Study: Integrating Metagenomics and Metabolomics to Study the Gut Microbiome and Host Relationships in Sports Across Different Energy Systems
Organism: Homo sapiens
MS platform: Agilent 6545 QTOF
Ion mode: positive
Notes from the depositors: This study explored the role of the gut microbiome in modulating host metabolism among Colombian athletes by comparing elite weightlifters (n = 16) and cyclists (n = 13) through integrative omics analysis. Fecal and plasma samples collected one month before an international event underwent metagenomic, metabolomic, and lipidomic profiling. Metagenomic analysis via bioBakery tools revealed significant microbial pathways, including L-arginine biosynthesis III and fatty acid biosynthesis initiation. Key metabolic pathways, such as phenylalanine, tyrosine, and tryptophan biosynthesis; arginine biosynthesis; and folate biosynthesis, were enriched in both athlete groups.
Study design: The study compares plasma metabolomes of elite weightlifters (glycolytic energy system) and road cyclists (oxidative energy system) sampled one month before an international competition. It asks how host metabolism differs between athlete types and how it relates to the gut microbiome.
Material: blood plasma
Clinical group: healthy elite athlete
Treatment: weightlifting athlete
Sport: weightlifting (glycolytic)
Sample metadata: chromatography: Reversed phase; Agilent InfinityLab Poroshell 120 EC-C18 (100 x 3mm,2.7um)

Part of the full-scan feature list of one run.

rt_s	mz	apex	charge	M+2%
586	1079.180	2.0e3	-	-
587	623.343	5.4e3	-	-
587	1079.138	1.8e3	-	-
587	95.086	1.2e3	-	-
588	394.295	3.1e3	-	-
589	85.945	2.2e3	-	-
589	93.984	1.6e3	-	-
590	198.186	1.5e3	-	-
590	585.270	1.4e3	-	-
591	230.037	3.1e3	-	-
591	231.045	3.1e3	-	-
591	235.133	2.0e3	-	-
592	106.942	1.5e3	-	-
594	1087.248	2.0e3	-	-
595	195.121	1.2e3	-	-
596	393.309	1.8e3	-	-
596	394.297	1.6e3	-	-
596	317.346	1.2e3	-	-
597	104.062	7.7e3	-	-
597	103.055	5.2e3	-	-
597	105.070	5.0e3	-	-
597	194.118	4.5e3	-	-
597	129.055	4.4e3	-	-
597	460.270	4.2e3	1	-
597	147.065	4.2e3	-	-
597	446.254	3.7e3	-	-
597	295.117	3.4e3	-	-
597	133.065	3.4e3	-	-
597	77.039	3.4e3	-	-
597	91.054	3.0e3	-	-
597	117.070	2.9e3	-	-
597	263.128	2.7e3	-	-
597	184.074	2.7e3	-	-
597	1087.187	2.2e3	-	-
597	102.091	1.7e3	-	-
598	111.044	3.7e3	-	-
598	782.624	1.2e3	-	-
599	177.128	7.7e3	1	-
599	149.060	5.3e3	1	-
599	149.132	1.2e3	-	-
600	273.110	3.5e3	-	-
600	195.065	1.8e3	-	-
600	1087.496	1.2e3	-	-
602	167.071	2.4e3	-	-
602	95.049	1.3e3	-	-
603	106.086	5.9e3	-	-
603	310.236	3.5e3	-	-
603	243.138	2.7e3	-	-
603	201.128	2.2e3	-	-
603	121.028	2.2e3	-	-
603	288.287	2.1e3	-	-
603	102.947	1.5e3	-	-
603	67.998	1.3e3	-	-
604	277.253	1.5e3	-	-
605	362.246	3.7e3	-	-
605	272.295	1.5e3	-	-
606	344.280	5.3e3	-	-
606	235.206	1.9e3	-	-
606	282.281	1.5e3	-	-
606	1079.007	1.3e3	-	-
607	89.940	2.5e3	-	-
608	158.191	1.4e3	-	-
610	518.324	4.2e3	-	-
610	370.296	3.9e3	-	-
611	396.312	3.5e3	-	-
611	300.327	1.4e3	-	-
612	584.263	5.5e3	-	-
612	583.255	1.2e3	-	-
613	490.291	5.2e3	1	-
613	104.107	5.1e3	-	-
613	415.212	4.8e3	-	-
613	119.086	4.1e3	-	-
613	437.193	2.7e3	-	-
613	101.060	2.6e3	-	-
613	228.269	2.1e3	-	-
613	557.196	2.1e3	-	-
613	111.044	2.0e3	-	-
613	510.278	1.7e3	-	-
613	606.260	1.6e3	-	-
613	567.227	1.4e3	-	-
615	360.346	1.8e3	-	-
615	118.943	1.2e3	-	-
616	272.295	5.9e3	-	-
618	357.279	3.1e3	-	-
619	512.336	5.8e3	1	-
620	71.929	5.2e3	-	-
620	282.280	4.2e3	-	-
620	810.597	1.8e3	-	-
620	476.279	1.6e3	-	-
620	150.113	1.3e3	-	-
622	100.957	2.9e3	-	-
624	382.273	3.9e3	-	-
624	500.279	2.8e3	-	-
624	540.306	1.5e3	-	-
625	374.327	1.5e3	-	-
625	87.924	1.2e3	-	-
626	242.284	1.6e3	-	-
627	564.306	3.4e3	-	-
627	93.956	1.2e3	-	-
628	298.311	4.6e3	-	-
628	106.086	2.4e3	-	-
628	360.329	1.8e3	-	-
629	77.039	3.6e3	-	-
630	104.107	3.2e3	-	-
630	255.138	2.8e3	-	-
630	534.318	1.9e3	-	-
631	300.290	2.3e3	-	-
631	509.336	2.1e3	-	-
631	314.305	1.8e3	1	-
631	560.284	1.4e3	-	-
631	540.306	1.2e3	-	-
632	272.295	5.7e3	1	-
632	357.279	5.6e3	1	-
633	360.348	6.8e3	-	-
633	454.329	1.4e3	-	-
634	256.300	7.5e3	1	-
634	327.100	1.3e3	-	-
635	332.317	3.5e3	-	-
636	344.280	2.5e3	-	-
637	422.327	3.2e3	-	-
637	228.269	1.2e3	-	-
638	516.307	7.7e3	1	-
638	104.107	6.7e3	-	-
638	583.212	2.6e3	-	-
638	593.242	1.9e3	1	-
638	536.293	1.8e3	-	-
638	532.281	1.6e3	-	-
638	583.256	1.5e3	-	-
638	466.355	1.4e3	-	-
639	299.140	7.6e3	-	-
639	585.270	6.5e3	1	-
639	184.074	5.2e3	-	-
639	584.263	3.6e3	-	-
639	632.275	1.9e3	-	-
639	361.274	1.5e3	-	-
639	661.228	1.2e3	-	-
640	281.051	5.8e3	-	-
640	207.033	2.7e3	-	-
640	282.053	2.1e3	-	-
640	209.012	1.6e3	-	-
640	141.114	1.2e3	-	-
641	225.043	4.0e3	-	-
641	297.083	2.3e3	-	-
643	495.373	1.7e3	-	-
643	783.631	1.2e3	-	-
644	544.339	1.5e3	-	-
645	107.049	3.6e3	-	-
645	286.310	1.8e3	-	-
645	118.943	1.2e3	-	-
646	314.306	7.6e3	-	-
646	296.295	3.8e3	-	-
646	412.321	3.3e3	-	-
646	128.950	1.4e3	-	-
647	257.227	1.2e3	-	-
648	418.307	7.4e3	1	-
650	478.328	1.9e3	1	-
651	579.294	7.3e3	1	-
652	269.118	4.8e3	-	-
652	295.227	4.0e3	1	-
652	277.217	2.5e3	-	-
653	526.293	7.8e3	1	-
653	385.274	4.1e3	-	-
653	200.201	2.4e3	-	-
653	242.284	1.8e3	-	-
654	502.329	6.5e3	1	-
654	609.229	5.5e3	1	43
654	574.258	4.8e3	-	-
654	483.248	3.6e3	-	-
654	658.291	3.3e3	1	-
654	642.247	3.0e3	-	-
654	546.796	3.0e3	-	-
654	829.318	2.4e3	-	-
654	630.297	2.2e3	-	-
654	622.266	2.2e3	1	-
654	677.218	2.1e3	-	-
654	585.251	2.0e3	-	-
654	615.262	2.0e3	-	-
654	588.316	1.8e3	-	-
654	625.244	1.7e3	-	-
654	807.337	1.5e3	-	-
655	398.327	7.8e3	1	-
655	240.100	2.3e3	-	-
655	640.286	2.3e3	-	-
655	166.063	2.0e3	-	-
655	643.282	1.9e3	-	-
655	258.110	1.4e3	-	-
655	117.935	1.3e3	-	-
656	184.099	7.1e3	-	-
656	621.303	2.1e3	-	-
656	820.526	1.3e3	1	-
657	582.296	7.6e3	-	-
657	590.321	5.9e3	1	-
657	1087.671	2.9e3	1	-
657	614.306	1.4e3	-	-
657	667.255	1.4e3	-	-
657	760.635	1.3e3	1	-
658	643.257	6.0e3	-	-
658	586.310	3.9e3	1	-
658	633.229	3.0e3	1	-
658	526.330	2.7e3	-	-
